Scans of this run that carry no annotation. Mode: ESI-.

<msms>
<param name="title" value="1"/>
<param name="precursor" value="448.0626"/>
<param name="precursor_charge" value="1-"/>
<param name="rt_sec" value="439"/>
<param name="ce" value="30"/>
<Mz>86.9656 161.1997 174.9560 175.9593 182.0941 253.0422 267.1037 281.0489 290.7408 294.0325 309.0560 324.2935 448.0627</Mz>
<rel>5 5 8 5 5 10 5 6 4 9 9 5 100</rel>
</msms>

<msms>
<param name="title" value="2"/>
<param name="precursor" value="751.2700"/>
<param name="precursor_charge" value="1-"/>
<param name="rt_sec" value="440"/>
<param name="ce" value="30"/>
<Mz>134.1488 242.9445 406.8631 406.9332 479.3199 547.3061</Mz>
<rel>4 4 4 5 100 27</rel>
</msms>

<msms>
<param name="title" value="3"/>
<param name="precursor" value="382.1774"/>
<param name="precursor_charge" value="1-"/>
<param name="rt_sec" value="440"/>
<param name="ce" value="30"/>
<Mz>84.9385 99.9256 100.9333 101.9333 116.9285 117.9283 177.1517 338.1882 338.8117 382.1771</Mz>
<rel>30 27 27 20 100 52 16 24 18 91</rel>
</msms>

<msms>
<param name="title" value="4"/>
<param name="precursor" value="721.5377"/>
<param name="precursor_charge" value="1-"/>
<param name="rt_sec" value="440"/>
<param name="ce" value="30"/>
<Mz>95.9787 121.8708 127.0511 138.0500 145.0612 281.2479 333.1904 349.2373 353.3997 496.9324 721.5353</Mz>
<rel>8 9 23 9 21 20 11 18 10 12 100</rel>
</msms>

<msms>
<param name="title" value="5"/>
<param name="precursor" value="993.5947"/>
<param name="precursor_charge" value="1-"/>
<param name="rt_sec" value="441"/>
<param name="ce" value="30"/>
<Mz>277.1810 395.2438 409.7887 449.2538</Mz>
<rel>7 100 5 7</rel>
</msms>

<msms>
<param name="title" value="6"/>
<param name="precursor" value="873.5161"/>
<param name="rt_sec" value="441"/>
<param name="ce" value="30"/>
<Mz>89.0934 176.1800 217.0868 257.1541 322.3668 350.2048 409.3944 437.9906 465.3047 492.3121 565.3173 574.9215 601.5326 873.5161</Mz>
<rel>3 4 5 6 4 4 4 4 7 4 10 4 4 100</rel>
</msms>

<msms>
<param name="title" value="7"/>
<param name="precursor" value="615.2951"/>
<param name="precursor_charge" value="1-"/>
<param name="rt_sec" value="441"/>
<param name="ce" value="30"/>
<Mz>479.3202 547.3082</Mz>
<rel>100 6</rel>
</msms>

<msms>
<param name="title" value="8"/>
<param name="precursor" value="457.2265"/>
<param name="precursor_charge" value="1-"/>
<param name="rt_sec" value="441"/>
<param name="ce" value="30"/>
<Mz>99.9256 100.9335 102.1045 164.8020 172.9545 181.0324 200.8994 309.9224 400.6520 425.1387</Mz>
<rel>8 100 5 5 7 5 5 6 6 10</rel>
</msms>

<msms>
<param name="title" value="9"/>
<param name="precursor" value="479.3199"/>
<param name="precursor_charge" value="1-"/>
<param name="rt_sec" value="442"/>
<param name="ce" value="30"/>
<Mz>96.9600 479.3200</Mz>
<rel>13 100</rel>
</msms>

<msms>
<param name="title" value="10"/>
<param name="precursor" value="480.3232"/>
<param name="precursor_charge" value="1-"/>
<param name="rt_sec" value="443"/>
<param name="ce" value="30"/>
<Mz>96.9600 480.3233</Mz>
<rel>12 100</rel>
</msms>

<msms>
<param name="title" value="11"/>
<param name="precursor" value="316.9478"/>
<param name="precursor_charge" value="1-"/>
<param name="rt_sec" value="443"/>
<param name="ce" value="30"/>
<Mz>112.9854</Mz>
<rel>100</rel>
</msms>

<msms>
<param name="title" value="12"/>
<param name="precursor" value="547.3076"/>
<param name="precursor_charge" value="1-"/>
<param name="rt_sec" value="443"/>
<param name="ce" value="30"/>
<Mz>479.3201</Mz>
<rel>100</rel>
</msms>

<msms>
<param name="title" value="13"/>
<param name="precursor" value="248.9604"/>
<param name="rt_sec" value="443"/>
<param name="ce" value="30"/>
<Mz>112.9855 173.4890</Mz>
<rel>100 7</rel>
</msms>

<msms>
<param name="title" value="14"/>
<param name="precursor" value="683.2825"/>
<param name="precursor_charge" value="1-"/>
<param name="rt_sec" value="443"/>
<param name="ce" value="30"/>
<Mz>479.3202 547.3074</Mz>
<rel>100 11</rel>
</msms>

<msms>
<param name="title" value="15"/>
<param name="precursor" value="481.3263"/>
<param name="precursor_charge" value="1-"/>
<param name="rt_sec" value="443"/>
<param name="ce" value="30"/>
<Mz>94.9804 96.9597 98.9555 142.0631 409.3121 409.4610 412.4652 481.3215</Mz>
<rel>4 7 6 2 14 2 2 100</rel>
</msms>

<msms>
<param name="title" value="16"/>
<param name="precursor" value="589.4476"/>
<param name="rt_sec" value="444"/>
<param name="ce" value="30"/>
<Mz>112.9855 148.8143 148.8215 148.8286 148.8367 148.8440 180.9729 248.9608 279.2342 293.2136 295.2285 309.2086 311.2237 589.4489</Mz>
<rel>100 8 10 13 14 9 27 27 11 9 15 8 9 25</rel>
</msms>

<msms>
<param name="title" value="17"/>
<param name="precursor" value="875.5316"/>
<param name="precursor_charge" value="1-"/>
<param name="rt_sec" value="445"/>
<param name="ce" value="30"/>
<Mz>80.9169 117.0315 124.8776 205.1590 228.1773 237.1128 277.1806 307.1552 355.1769 397.1865 567.3329 615.3544 657.3664 875.5301</Mz>
<rel>9 8 9 10 9 18 12 10 27 22 20 100 16 99</rel>
</msms>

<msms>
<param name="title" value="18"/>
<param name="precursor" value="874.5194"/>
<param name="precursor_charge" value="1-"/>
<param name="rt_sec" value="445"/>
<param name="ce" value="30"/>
<Mz>191.9582 208.8767 376.8954 409.7542 409.7836 818.3522 874.5184</Mz>
<rel>10 11 9 14 13 11 100</rel>
</msms>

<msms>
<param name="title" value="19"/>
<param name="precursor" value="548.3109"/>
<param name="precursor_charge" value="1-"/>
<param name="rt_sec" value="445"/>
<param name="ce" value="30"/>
<Mz>375.2645 407.0047 417.2772 479.3172 480.3236</Mz>
<rel>4 6 4 4 100</rel>
</msms>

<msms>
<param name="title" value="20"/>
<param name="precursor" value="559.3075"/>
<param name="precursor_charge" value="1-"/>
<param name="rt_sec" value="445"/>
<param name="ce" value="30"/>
<Mz>96.9598 286.9381 491.3203</Mz>
<rel>5 4 100</rel>
</msms>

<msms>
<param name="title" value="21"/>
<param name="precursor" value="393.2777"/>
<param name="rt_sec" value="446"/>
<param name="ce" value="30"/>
<Mz>141.8328 256.9818 320.9959 325.1833 339.4102 344.2799 376.8752</Mz>
<rel>68 61 64 100 80 69 59</rel>
</msms>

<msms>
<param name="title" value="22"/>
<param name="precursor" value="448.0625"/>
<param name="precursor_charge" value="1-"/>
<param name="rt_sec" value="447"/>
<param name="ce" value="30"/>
<Mz>120.9969 174.9566 248.8226 253.0423 294.0341 309.0575 433.3780 448.0626</Mz>
<rel>6 12 6 8 10 14 6 100</rel>
</msms>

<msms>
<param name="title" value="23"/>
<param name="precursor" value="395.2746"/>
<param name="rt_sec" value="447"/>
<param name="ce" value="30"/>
<Mz>82.0083 102.9484 129.1337 146.9382 174.9556 266.9765 268.8330 277.1806 346.2230</Mz>
<rel>23 34 24 100 44 25 26 36 27</rel>
</msms>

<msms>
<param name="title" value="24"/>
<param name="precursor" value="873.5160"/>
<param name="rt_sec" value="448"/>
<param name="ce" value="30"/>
<Mz>162.0618 230.8807 274.9070 289.1139 407.0225 465.3052 515.0725 552.9415 565.3190 693.8046 873.5162</Mz>
<rel>9 7 8 7 10 11 7 9 9 7 100</rel>
</msms>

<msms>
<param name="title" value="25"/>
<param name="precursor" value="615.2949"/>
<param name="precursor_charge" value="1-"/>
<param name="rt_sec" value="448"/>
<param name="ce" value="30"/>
<Mz>479.2801 479.3201</Mz>
<rel>4 100</rel>
</msms>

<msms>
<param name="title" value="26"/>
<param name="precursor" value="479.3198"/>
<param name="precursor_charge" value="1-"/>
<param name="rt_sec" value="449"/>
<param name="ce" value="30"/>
<Mz>96.9600 479.3202</Mz>
<rel>13 100</rel>
</msms>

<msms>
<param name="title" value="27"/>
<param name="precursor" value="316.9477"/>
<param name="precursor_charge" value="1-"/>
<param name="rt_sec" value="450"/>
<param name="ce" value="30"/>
<Mz>112.9854</Mz>
<rel>100</rel>
</msms>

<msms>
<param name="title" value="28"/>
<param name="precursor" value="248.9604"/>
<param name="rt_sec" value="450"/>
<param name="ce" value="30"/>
<Mz>112.9855 173.4884</Mz>
<rel>100 13</rel>
</msms>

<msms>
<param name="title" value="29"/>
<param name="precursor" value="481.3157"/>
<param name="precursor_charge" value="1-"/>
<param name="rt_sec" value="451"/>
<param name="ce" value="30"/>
<Mz>92.9987 94.9805 96.9596 98.9554 104.0214 137.8594 170.9720 177.2139 280.1901 406.7607 409.3117 421.2041 481.3223</Mz>
<rel>2 2 7 7 2 3 2 2 2 3 8 3 100</rel>
</msms>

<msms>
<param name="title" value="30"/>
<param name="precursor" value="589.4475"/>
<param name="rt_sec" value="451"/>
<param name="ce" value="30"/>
<Mz>112.9856 148.8202 148.8265 148.8343 148.8411 148.8481 180.9727 248.9606 277.2173 279.2331 293.2122 295.2284 311.2227 589.4470</Mz>
<rel>100 7 8 17 8 6 27 28 9 6 6 10 20 18</rel>
</msms>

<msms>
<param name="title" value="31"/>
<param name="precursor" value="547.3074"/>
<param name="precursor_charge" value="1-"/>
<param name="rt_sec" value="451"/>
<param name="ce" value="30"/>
<Mz>479.3203</Mz>
<rel>100</rel>
</msms>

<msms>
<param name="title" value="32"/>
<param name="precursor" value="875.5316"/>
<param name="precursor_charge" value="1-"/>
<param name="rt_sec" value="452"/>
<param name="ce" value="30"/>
<Mz>116.0088 146.9386 212.2355 316.3344 332.7346 334.7929 466.0035 615.3536 630.7512 704.6520 867.1423 875.5281</Mz>
<rel>22 24 25 21 25 23 23 94 30 23 29 100</rel>
</msms>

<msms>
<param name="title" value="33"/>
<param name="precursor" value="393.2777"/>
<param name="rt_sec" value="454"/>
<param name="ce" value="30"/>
<Mz>84.8803 186.0264 261.1130 325.1845</Mz>
<rel>74 72 74 100</rel>
</msms>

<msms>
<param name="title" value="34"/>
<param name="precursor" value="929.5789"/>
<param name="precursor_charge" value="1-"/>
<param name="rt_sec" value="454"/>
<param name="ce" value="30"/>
<Mz>175.9982 186.0060 211.2269 233.1550 257.0373 295.8663 324.0194 331.8799 406.1216 441.3895 653.4080 911.5657 929.5876</Mz>
<rel>82 76 65 80 67 72 70 71 82 69 97 100 87</rel>
</msms>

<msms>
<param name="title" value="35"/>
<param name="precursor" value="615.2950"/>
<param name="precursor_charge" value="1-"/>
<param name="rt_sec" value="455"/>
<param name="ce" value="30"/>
<Mz>479.3202 547.3093</Mz>
<rel>100 6</rel>
</msms>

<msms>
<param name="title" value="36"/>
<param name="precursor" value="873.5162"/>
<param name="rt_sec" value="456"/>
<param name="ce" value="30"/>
<Mz>148.8092 148.8150 148.8208 148.8267 148.8328 148.8390 148.8448 148.8507 201.8266 272.9058 565.3161 626.4767 807.7448 873.5123</Mz>
<rel>25 34 31 40 100 35 44 33 21 19 28 21 21 85</rel>
</msms>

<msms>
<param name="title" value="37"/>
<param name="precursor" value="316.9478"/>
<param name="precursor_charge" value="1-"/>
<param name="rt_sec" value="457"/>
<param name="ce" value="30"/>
<Mz>112.9854</Mz>
<rel>100</rel>
</msms>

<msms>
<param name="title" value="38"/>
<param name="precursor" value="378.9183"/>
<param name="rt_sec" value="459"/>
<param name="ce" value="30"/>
<Mz>146.9610 173.4846 174.9560</Mz>
<rel>17 11 100</rel>
</msms>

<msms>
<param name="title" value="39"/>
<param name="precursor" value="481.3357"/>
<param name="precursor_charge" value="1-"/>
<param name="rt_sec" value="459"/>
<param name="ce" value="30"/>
<Mz>96.9598 98.9557 133.8697 179.9477 181.8718 190.2080 233.8916 409.3111 481.3353</Mz>
<rel>5 3 3 2 3 3 3 5 100</rel>
</msms>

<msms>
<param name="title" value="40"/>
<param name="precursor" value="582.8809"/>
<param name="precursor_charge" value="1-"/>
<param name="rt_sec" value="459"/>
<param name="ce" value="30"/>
<Mz>108.0926 174.9560 178.0374 227.1009 231.8136 233.9715 242.9436 281.9438 475.2324 500.3430</Mz>
<rel>5 100 5 5 5 5 60 5 5 6</rel>
</msms>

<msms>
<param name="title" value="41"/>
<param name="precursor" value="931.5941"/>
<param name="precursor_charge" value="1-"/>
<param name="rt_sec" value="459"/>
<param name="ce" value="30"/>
<Mz>112.9851 117.9821 233.1537 240.8564 266.0961 277.1804 358.7375 407.3194 469.3336 526.6212 560.4727 670.2682 738.2387 913.5845</Mz>
<rel>27 17 21 17 16 35 17 21 18 16 17 19 19 100</rel>
</msms>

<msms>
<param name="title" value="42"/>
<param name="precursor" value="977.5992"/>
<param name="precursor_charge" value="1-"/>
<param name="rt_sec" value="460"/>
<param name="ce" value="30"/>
<Mz>90.8692 125.9048 233.1546 311.9235 355.8805 395.0577 406.1518 406.1871 406.2234 463.4711 604.6428 605.3856 780.5234 913.5825</Mz>
<rel>8 8 13 8 8 10 10 9 11 8 10 8 9 100</rel>
</msms>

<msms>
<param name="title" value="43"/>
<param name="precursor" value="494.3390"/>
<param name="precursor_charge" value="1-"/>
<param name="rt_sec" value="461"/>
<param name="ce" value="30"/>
<Mz>96.9600 494.3391</Mz>
<rel>11 100</rel>
</msms>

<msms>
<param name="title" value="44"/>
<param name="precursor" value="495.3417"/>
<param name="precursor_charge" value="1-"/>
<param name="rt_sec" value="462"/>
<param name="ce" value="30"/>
<Mz>96.9600 98.9557 98.9640 495.3376</Mz>
<rel>6 6 1 100</rel>
</msms>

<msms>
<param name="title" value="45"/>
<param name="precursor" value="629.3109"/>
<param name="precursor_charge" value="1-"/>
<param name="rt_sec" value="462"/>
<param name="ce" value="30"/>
<Mz>493.3359 561.3234</Mz>
<rel>100 5</rel>
</msms>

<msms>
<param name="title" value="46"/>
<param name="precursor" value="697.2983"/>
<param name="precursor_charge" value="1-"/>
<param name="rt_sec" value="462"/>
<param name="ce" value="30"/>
<Mz>493.3359 561.3235</Mz>
<rel>100 6</rel>
</msms>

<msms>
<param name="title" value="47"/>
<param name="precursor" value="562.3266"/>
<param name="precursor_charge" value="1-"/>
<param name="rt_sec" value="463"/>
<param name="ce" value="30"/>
<Mz>494.3390</Mz>
<rel>100</rel>
</msms>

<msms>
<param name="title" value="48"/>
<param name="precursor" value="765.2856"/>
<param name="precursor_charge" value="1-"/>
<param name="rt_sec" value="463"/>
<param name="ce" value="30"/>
<Mz>493.3358 561.3234</Mz>
<rel>100 19</rel>
</msms>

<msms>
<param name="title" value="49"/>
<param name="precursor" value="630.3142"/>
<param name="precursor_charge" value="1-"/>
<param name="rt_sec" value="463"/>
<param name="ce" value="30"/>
<Mz>148.8340 493.3349 494.3390 562.3277</Mz>
<rel>4 7 100 6</rel>
</msms>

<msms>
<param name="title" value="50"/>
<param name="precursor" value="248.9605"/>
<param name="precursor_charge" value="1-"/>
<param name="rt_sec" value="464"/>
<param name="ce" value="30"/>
<Mz>83.2994 112.9855 173.4850 196.3561</Mz>
<rel>5 100 22 5</rel>
</msms>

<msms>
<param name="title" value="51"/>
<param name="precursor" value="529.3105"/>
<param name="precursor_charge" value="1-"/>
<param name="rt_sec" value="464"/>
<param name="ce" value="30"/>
<Mz>79.9571 311.2956 312.2990 313.3020 449.3533 529.3073</Mz>
<rel>2 31 11 12 2 100</rel>
</msms>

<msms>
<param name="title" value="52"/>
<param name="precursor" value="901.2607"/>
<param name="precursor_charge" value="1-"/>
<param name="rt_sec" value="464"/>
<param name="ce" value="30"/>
<Mz>84.9284 112.9854 192.8031 270.8364 445.9814 493.3356 561.3236</Mz>
<rel>4 6 5 5 4 100 57</rel>
</msms>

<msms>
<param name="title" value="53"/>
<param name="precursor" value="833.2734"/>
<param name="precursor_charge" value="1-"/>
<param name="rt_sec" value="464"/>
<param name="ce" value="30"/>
<Mz>112.9849 493.3358 561.3228</Mz>
<rel>6 100 28</rel>
</msms>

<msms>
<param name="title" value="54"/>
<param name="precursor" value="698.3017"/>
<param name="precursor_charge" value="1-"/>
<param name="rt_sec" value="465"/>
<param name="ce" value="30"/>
<Mz>493.3349 494.3391 562.3259</Mz>
<rel>13 100 5</rel>
</msms>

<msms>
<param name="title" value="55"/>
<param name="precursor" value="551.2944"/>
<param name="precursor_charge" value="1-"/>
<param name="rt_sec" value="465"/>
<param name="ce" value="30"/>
<Mz>493.3359 551.2949</Mz>
<rel>100 17</rel>
</msms>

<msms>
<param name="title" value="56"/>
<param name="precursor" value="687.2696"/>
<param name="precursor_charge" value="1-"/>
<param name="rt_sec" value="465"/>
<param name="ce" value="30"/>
<Mz>148.8140 148.8230 148.8317 148.8414 148.8500 248.1398 291.9712 493.3354 551.2936</Mz>
<rel>6 8 18 9 10 4 4 100 35</rel>
</msms>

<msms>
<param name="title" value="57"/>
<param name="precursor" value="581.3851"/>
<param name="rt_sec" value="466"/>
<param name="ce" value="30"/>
<Mz>284.0691 313.1082 581.3859</Mz>
<rel>50 100 30</rel>
</msms>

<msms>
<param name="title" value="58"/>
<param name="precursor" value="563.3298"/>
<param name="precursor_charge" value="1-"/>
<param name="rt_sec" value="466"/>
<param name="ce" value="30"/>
<Mz>493.3368 495.3380</Mz>
<rel>5 100</rel>
</msms>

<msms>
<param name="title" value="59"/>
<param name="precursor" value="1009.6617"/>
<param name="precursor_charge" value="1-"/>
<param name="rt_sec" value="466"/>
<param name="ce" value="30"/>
<Mz>144.9365 161.1003 169.1276 193.9485 219.7778 256.8379 493.3359 544.9012 659.1657 683.8102 1009.6623</Mz>
<rel>5 6 6 6 6 6 100 7 6 7 45</rel>
</msms>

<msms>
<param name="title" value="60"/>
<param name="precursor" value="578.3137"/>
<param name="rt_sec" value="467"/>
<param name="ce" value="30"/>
<Mz>407.2283 459.2982 493.3359 494.3396 533.5174 578.3133</Mz>
<rel>4 4 100 12 4 29</rel>
</msms>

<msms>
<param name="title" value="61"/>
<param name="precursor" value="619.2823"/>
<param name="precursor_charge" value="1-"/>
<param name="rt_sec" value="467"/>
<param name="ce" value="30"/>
<Mz>98.9964 146.8452 493.2944 493.3358 524.9869 551.2950</Mz>
<rel>4 4 6 100 4 67</rel>
</msms>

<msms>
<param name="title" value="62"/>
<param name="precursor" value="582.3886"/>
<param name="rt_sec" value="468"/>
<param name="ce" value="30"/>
<Mz>284.0691 285.0723 291.2238 313.1080 314.1118 321.3029 420.2634 502.2688 582.3903</Mz>
<rel>62 47 12 100 93 11 12 13 100</rel>
</msms>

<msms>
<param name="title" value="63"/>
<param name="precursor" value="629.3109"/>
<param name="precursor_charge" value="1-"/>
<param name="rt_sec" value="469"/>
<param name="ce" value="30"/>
<Mz>493.3358 561.3232</Mz>
<rel>100 6</rel>
</msms>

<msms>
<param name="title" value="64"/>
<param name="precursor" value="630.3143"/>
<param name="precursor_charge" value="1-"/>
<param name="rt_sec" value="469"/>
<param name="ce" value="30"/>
<Mz>493.3349 494.3388 562.3264</Mz>
<rel>7 100 6</rel>
</msms>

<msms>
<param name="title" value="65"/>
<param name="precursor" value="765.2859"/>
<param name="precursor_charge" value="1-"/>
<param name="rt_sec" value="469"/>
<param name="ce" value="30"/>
<Mz>493.3357 561.3235</Mz>
<rel>100 17</rel>
</msms>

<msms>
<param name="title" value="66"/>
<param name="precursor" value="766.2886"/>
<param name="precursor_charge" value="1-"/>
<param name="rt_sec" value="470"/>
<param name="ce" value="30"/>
<Mz>112.9851 209.0289 493.3354 494.3386 562.3273 637.8723 669.2685</Mz>
<rel>6 5 13 100 22 4 4</rel>
</msms>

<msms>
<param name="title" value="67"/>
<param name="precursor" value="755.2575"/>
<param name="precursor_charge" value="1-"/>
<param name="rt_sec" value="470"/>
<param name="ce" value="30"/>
<Mz>113.9030 238.8926 279.0081 279.2330 280.2375 493.3360 551.2947</Mz>
<rel>7 20 7 16 11 100 79</rel>
</msms>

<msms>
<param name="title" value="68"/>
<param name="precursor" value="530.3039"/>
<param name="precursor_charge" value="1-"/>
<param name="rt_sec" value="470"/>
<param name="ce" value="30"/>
<Mz>124.0041 211.7538 261.3046 272.1757 311.2961 312.2989 313.3031 314.3053 345.0312 412.8216 414.3510 422.1953 454.0499 530.3072</Mz>
<rel>4 4 4 5 12 26 7 7 4 4 4 4 4 100</rel>
</msms>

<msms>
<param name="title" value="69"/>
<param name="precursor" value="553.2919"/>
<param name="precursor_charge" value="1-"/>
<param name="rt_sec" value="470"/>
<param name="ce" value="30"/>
<Mz>110.9298 148.8148 148.8206 148.8264 148.8325 148.8389 148.8448 148.8507 294.0181 337.3107 405.0218 478.4067 493.3363 495.3375</Mz>
<rel>8 12 11 14 40 13 15 11 7 73 7 8 100 28</rel>
</msms>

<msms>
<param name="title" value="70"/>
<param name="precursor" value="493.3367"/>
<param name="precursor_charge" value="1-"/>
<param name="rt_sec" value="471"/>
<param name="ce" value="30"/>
<Mz>96.9600 493.3362</Mz>
<rel>11 100</rel>
</msms>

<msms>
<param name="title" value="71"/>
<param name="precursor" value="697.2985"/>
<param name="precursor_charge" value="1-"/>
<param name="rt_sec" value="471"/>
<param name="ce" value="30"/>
<Mz>493.3357 561.3231</Mz>
<rel>100 6</rel>
</msms>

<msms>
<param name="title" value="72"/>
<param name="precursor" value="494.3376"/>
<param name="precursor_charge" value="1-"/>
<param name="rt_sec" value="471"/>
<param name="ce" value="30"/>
<Mz>96.9600 494.3388</Mz>
<rel>12 100</rel>
</msms>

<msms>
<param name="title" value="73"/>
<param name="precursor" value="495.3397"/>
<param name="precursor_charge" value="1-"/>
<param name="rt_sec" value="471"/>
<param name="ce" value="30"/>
<Mz>96.9599 98.9558 98.9638 495.3372</Mz>
<rel>6 6 1 100</rel>
</msms>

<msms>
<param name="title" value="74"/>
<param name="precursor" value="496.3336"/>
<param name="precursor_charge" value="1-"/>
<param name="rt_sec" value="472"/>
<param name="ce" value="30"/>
<Mz>78.9593 84.0582 93.0225 94.0371 96.9598 98.9558 262.3056 361.7702 383.8989 474.0557 496.3371</Mz>
<rel>1 1 1 1 4 10 2 1 1 1 100</rel>
</msms>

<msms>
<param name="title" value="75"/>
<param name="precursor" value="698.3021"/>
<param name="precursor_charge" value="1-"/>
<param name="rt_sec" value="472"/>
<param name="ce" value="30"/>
<Mz>493.3364 494.3385 562.3254</Mz>
<rel>16 100 6</rel>
</msms>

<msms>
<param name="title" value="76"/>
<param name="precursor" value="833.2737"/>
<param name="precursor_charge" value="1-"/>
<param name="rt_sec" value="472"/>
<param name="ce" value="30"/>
<Mz>112.9850 493.3359 561.3235</Mz>
<rel>4 100 31</rel>
</msms>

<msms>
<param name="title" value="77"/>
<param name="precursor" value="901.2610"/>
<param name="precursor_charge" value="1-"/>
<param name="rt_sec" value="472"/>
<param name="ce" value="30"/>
<Mz>90.8588 111.0711 112.9852 123.9582 187.8829 187.8985 233.8249 493.3359 500.1816 561.3242 637.7621 787.0100</Mz>
<rel>4 5 14 4 5 5 5 100 5 75 6 6</rel>
</msms>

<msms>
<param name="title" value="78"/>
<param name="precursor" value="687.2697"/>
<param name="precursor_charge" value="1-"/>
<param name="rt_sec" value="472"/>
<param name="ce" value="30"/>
<Mz>106.1166 111.9423 124.9147 148.8127 148.8206 148.8299 148.8396 148.8482 148.8567 208.0128 334.2014 493.3359 551.2953 571.8574</Mz>
<rel>4 4 5 8 11 22 18 10 5 5 5 100 44 5</rel>
</msms>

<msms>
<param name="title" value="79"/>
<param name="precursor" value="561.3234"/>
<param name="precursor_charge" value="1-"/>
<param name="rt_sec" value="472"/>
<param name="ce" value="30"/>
<Mz>493.3358</Mz>
<rel>100</rel>
</msms>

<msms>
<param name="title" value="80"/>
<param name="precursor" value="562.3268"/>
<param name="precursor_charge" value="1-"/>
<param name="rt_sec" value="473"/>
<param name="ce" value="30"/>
<Mz>494.3387</Mz>
<rel>100</rel>
</msms>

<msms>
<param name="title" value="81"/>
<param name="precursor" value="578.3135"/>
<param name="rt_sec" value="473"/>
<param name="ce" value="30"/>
<Mz>86.0446 96.9600 103.8684 114.0492 189.2230 207.8773 259.9595 268.7386 493.3360 494.3403 578.3118</Mz>
<rel>4 6 4 4 5 5 5 4 100 13 21</rel>
</msms>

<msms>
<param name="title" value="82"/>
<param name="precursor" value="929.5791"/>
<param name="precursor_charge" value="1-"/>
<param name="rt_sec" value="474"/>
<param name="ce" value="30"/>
<Mz>148.8158 148.8217 148.8272 148.8339 148.8398 148.8457 148.8572 221.1547 279.0052 282.1288 299.7167 653.4066 707.4180 765.6265</Mz>
<rel>30 32 28 94 34 31 21 61 19 19 19 100 21 19</rel>
</msms>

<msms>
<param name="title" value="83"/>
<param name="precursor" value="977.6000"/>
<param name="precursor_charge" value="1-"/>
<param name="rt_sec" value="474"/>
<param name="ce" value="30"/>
<Mz>205.1598 221.1547 277.1811 347.2225 437.2544 655.4216</Mz>
<rel>6 7 22 21 50 100</rel>
</msms>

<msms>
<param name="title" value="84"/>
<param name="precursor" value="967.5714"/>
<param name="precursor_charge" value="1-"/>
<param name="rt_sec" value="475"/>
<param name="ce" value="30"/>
<Mz>153.9060 205.1601 221.1545 251.8637 277.1809 347.2231 409.8439 437.2540 490.0805 491.2635 614.7598 655.4211 709.4328 719.4736</Mz>
<rel>5 6 36 6 20 12 8 39 5 7 6 100 19 6</rel>
</msms>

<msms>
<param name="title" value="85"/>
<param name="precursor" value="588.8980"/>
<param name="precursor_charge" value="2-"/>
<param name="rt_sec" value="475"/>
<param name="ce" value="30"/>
<Mz>79.6546 112.9855 173.4840 173.4935 180.9730 248.9605 277.1229 316.9479 881.7015</Mz>
<rel>4 76 27 14 39 100 9 21 5</rel>
</msms>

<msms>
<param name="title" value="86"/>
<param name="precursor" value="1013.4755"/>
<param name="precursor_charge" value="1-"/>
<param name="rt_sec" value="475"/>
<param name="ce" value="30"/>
<Mz>111.9065 125.0868 130.9751 143.9860 152.9956 279.2338 287.3217 329.7543 331.7697 442.0269 459.9882 591.2114 697.9741 945.4847</Mz>
<rel>36 34 34 39 100 45 36 36 40 36 39 71 42 99</rel>
</msms>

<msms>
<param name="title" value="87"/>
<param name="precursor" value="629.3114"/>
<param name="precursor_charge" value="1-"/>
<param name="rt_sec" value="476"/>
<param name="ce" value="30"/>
<Mz>493.3358 561.3225</Mz>
<rel>100 5</rel>
</msms>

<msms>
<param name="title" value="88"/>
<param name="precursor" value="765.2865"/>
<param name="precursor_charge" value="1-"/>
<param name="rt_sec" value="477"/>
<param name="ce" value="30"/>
<Mz>493.3358 561.3225</Mz>
<rel>100 19</rel>
</msms>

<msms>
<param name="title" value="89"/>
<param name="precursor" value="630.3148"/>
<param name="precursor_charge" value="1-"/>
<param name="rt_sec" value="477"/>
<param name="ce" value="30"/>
<Mz>493.3361 494.3388 562.3251</Mz>
<rel>10 100 5</rel>
</msms>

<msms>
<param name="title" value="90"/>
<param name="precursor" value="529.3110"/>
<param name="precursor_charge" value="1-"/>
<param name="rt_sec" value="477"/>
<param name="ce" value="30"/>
<Mz>79.9568 81.8937 121.0053 311.2955 312.2989 313.3016 345.9932 370.6668 529.3066</Mz>
<rel>2 1 1 28 9 12 1 1 100</rel>
</msms>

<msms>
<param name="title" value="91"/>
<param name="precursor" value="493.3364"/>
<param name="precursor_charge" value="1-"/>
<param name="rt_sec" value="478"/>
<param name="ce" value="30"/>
<Mz>96.9600 493.3361</Mz>
<rel>11 100</rel>
</msms>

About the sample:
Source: Helicoverpa armigera
Instrument: Thermo Fusion Tribrid Orbitrap
Study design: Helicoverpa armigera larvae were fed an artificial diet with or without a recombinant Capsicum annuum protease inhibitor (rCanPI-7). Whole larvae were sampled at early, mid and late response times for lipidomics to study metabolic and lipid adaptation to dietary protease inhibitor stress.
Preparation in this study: Lipids extracted from whole larvae with MTBE/methanol/water (Matyash); reversed-phase UPLC, Orbitrap Fusion Tribrid, ESI positive and negative modes, MS1 120,000 resolution, data-dependent MS/MS.
Medium: artificial diet
Treatment: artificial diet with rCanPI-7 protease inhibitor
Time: mid response (12-24 h)
Material: whole larvae
Method: negative mode
Data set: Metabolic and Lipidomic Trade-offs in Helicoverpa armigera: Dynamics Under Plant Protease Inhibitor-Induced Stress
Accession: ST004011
